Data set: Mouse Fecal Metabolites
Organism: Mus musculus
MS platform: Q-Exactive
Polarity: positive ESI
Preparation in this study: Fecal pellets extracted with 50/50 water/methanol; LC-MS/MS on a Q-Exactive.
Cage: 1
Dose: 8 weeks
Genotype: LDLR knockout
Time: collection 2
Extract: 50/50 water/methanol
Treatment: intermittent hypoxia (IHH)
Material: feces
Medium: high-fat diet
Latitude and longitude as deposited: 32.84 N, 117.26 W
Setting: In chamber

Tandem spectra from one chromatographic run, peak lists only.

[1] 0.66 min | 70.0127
strong (>30%): 56.965
medium (5-30%): 67.510
weak (<5%): 59.522

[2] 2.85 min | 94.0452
strong (>30%): 71.029 80.035
medium (5-30%): 72.028 81.033
weak (<5%): 67.055

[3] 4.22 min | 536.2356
strong (>30%): 536.235
medium (5-30%): 80.869 95.086 126.023 147.119 148.006 159.118 262.829 500.220
weak (<5%): 193.905 312.903

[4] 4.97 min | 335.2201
strong (>30%): 335.219
medium (5-30%): 57.034 71.086 81.071 83.086 97.102 109.102 126.023 163.113 181.165
weak (<5%): 93.071 192.165 294.299

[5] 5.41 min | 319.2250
strong (>30%): 319.224
medium (5-30%): 57.071 67.054 69.071 71.086 79.054 81.070 91.055 93.070 95.086 99.082 105.070 107.087 109.102 119.087 121.102 123.082 131.087 135.119 145.103 151.114 177.166 205.159 303.231
weak (<5%): 55.055 83.086 111.082 117.071 121.066 123.118 133.103 147.119 159.118 161.134 173.135 187.151

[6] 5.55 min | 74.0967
strong (>30%): 74.097
medium (5-30%): 56.050
weak (<5%): 57.034 57.046 57.054 58.030

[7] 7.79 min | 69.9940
strong (>30%): 56.965 57.935
medium (5-30%): 55.935 59.931 67.510
weak (<5%): 54.034

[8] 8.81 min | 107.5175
strong (>30%): 67.935 86.006
medium (5-30%): 81.034 85.007 88.004 95.012 97.009
weak (<5%): 67.055 72.938 77.002 79.055 80.050

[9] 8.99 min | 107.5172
strong (>30%): 67.935 86.006
medium (5-30%): 72.937 80.050 81.034 85.007 88.004 95.012 97.009
weak (<5%): 67.055 77.002 79.055 90.948
